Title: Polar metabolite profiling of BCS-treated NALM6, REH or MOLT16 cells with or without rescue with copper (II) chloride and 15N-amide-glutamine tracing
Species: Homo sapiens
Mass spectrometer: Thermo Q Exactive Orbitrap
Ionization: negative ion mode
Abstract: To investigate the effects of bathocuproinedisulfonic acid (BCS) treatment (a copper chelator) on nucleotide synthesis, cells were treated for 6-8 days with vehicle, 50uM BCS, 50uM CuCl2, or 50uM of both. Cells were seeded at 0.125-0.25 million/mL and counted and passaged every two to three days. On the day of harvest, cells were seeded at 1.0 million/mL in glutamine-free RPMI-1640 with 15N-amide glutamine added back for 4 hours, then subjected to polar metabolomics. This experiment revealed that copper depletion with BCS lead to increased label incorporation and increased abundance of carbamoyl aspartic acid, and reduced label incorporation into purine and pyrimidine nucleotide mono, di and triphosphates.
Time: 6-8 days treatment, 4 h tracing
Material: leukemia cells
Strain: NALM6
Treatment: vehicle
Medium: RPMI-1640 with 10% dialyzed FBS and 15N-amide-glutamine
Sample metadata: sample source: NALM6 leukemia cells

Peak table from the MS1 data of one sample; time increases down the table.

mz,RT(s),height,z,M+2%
257.031,442,1.3e5,-,-
141.021,444,3.7e5,-,-
201.053,444,3.1e5,-,-
405.029,445,5.7e5,1,12
85.030,445,1.7e6,-,-
219.052,445,3.1e5,-,-
73.030,445,2.0e5,-,-
426.938,446,2.6e6,1,12
276.988,446,1.8e6,-,-
260.981,446,1.4e6,-,-
260.988,446,1.3e6,-,-
260.993,446,1.2e6,1,11
261.981,446,1.2e6,-,-
422.997,446,1.1e6,-,-
409.044,446,9.3e5,1,-
232.975,446,8.9e5,-,-
233.982,446,8.7e5,-,-
379.008,446,7.8e5,-,-
242.983,446,7.2e5,-,-
322.004,446,5.7e5,1,8
416.948,446,5.6e5,-,-
394.755,446,5.6e5,-,-
293.177,446,5.6e5,1,-
269.040,446,5.1e5,1,-
395.171,446,4.9e5,-,-
594.980,446,4.8e5,-,-
398.957,446,4.4e5,-,-
245.982,446,4.4e5,-,-
227.006,446,4.3e5,-,-
321.986,446,4.0e5,-,-
277.996,446,3.5e5,-,-
258.978,446,3.1e5,-,-
406.993,446,3.0e5,1,-
244.974,446,2.5e5,-,-
408.060,446,2.3e5,-,-
277.976,446,2.1e5,-,-
277.944,446,1.8e5,-,-
410.961,446,1.5e5,-,-
426.071,446,1.4e5,-,-
425.004,446,1.4e5,-,-
245.040,447,2.8e5,-,-
91.030,447,2.5e5,-,-
319.988,447,2.1e5,-,-
114.021,447,1.8e5,-,-
217.017,447,1.6e5,-,-
131.000,447,1.3e5,-,-
387.821,447,1.3e5,-,-
334.023,448,3.5e5,-,-
242.029,448,1.3e6,-,-
265.057,448,1.0e6,1,-
126.907,448,7.4e5,-,-
228.997,448,5.5e5,-,-
278.013,448,4.0e5,-,-
144.032,448,1.6e5,-,-
244.047,448,1.4e5,-,-
122.993,450,1.5e6,-,-
273.977,450,1.2e6,-,-
275.980,450,1.1e6,-,-
303.975,450,1.0e6,1,-
260.993,450,7.5e5,-,-
232.974,450,5.6e5,-,-
205.988,450,5.5e5,-,-
200.019,450,4.9e5,-,-
261.981,450,4.8e5,-,-
233.982,450,4.6e5,-,-
213.993,450,4.2e5,-,-
287.059,450,3.7e5,1,-
227.006,450,3.3e5,-,-
170.996,450,3.2e5,-,-
242.982,450,3.1e5,-,-
124.996,450,2.9e5,-,-
151.982,450,2.7e5,-,-
181.071,450,2.6e5,-,-
171.989,450,2.4e5,-,-
135.988,450,1.7e5,-,-
230.982,450,1.5e5,-,-
298.003,450,1.5e5,-,-
790.939,451,2.1e6,1,-
113.026,451,3.6e5,-,-
243.032,451,2.3e5,-,-
168.985,451,2.0e5,-,-
125.026,451,1.4e5,-,-
100.986,451,1.3e5,-,-
180.068,453,2.5e6,-,-
461.075,453,1.7e6,1,6
289.030,453,1.5e6,1,5
397.042,453,1.1e6,1,-
243.052,453,6.1e5,1,-
460.079,453,5.1e5,-,-
141.021,453,4.8e5,-,-
453.090,453,4.0e5,-,-
303.036,453,3.0e5,-,-
189.092,453,1.7e5,-,-
143.036,453,1.6e5,-,-
260.054,453,1.4e5,-,-
304.036,454,1.6e6,-,-
293.052,454,6.2e5,1,-
275.042,454,5.7e5,-,-
365.036,454,3.3e5,-,-
101.025,454,2.0e6,-,-
189.023,454,6.7e5,-,-
112.990,454,6.1e5,-,-
74.025,454,3.9e5,-,-
153.021,454,3.8e5,-,-
183.001,454,3.2e5,-,-
297.047,454,3.2e5,1,-
215.021,454,3.1e5,-,-
253.003,454,2.8e5,-,-
208.994,454,2.4e5,-,-
355.053,454,2.4e5,-,-
131.017,454,2.1e5,-,-
188.026,454,1.9e5,-,-
203.038,454,1.7e5,-,-
226.997,454,1.4e5,-,-
375.075,456,2.0e6,-,-
374.078,456,5.8e5,-,-
277.038,456,4.9e5,1,39
531.117,456,4.4e5,1,-
152.037,456,2.1e5,-,-
275.022,456,1.7e5,-,-
458.903,456,1.7e5,-,-
135.947,456,1.4e5,-,-
376.078,458,3.1e5,-,-
128.001,459,2.2e5,-,-
274.001,460,2.5e6,1,-
426.938,460,2.2e6,1,-
586.993,460,2.0e6,1,-
276.988,460,1.6e6,1,-
261.981,460,1.4e6,-,-
260.993,460,1.3e6,1,-
232.974,460,8.9e5,-,-
228.014,460,7.3e5,-,-
233.982,460,7.2e5,-,-
416.948,460,6.4e5,1,-
242.983,460,6.3e5,-,-
227.006,460,6.0e5,-,-
321.001,460,4.5e5,-,-
245.982,460,4.3e5,-,-
398.957,460,3.1e5,-,-
261.215,460,2.9e5,-,-
269.040,460,2.7e5,-,-
277.976,460,2.6e5,-,-
226.019,460,2.3e5,-,-
301.012,460,2.2e5,-,-
323.044,460,5.2e5,-,-
479.086,460,3.4e5,-,-
214.037,460,2.0e5,-,-
475.090,460,1.6e5,-,-
178.993,460,1.6e5,-,-
474.088,460,1.4e5,-,-
476.086,461,5.1e5,-,-
110.993,463,1.4e6,-,-
320.044,463,1.1e6,-,-
233.048,463,4.6e5,-,-
309.985,463,3.2e5,-,-
166.056,463,2.9e5,-,-
122.026,463,2.6e5,-,-
419.066,463,2.4e5,-,-
277.944,463,2.0e5,-,-
120.058,463,1.5e5,-,-
373.023,463,1.5e5,-,-
323.063,464,1.7e6,1,-
155.002,464,1.3e6,-,-
123.017,464,5.8e5,-,-
164.990,464,5.7e5,-,-
184.962,464,3.7e5,-,-
304.049,464,3.5e5,-,-
319.048,464,2.9e5,-,-
123.058,464,2.1e5,-,-
153.993,464,2.0e5,-,-
245.031,464,1.8e5,-,-
182.965,464,1.7e5,-,-
407.064,464,1.3e5,-,-
258.034,464,1.3e5,-,-
167.006,466,1.7e6,1,-
212.076,466,1.5e6,-,-
131.020,466,4.5e5,-,-
98.025,466,3.5e5,-,-
294.083,466,2.6e5,-,-
129.032,466,2.2e5,-,-
87.045,466,2.0e5,-,-
128.999,466,1.4e5,-,-
273.977,467,2.4e6,-,-
276.988,467,2.4e6,-,-
303.975,467,2.4e6,-,-
122.993,467,2.1e6,-,-
260.993,467,1.5e6,-,-
261.981,467,1.2e6,-,-
232.974,467,1.2e6,-,-
228.014,467,1.1e6,-,-
233.982,467,1.0e6,-,-
227.006,467,8.7e5,-,-
242.982,467,7.7e5,-,-
196.980,467,7.1e5,-,-
124.996,467,5.4e5,-,-
245.982,467,5.1e5,-,-
168.985,467,4.5e5,-,-
395.176,467,4.4e5,-,-
394.762,467,4.0e5,-,-
230.982,467,3.9e5,-,-
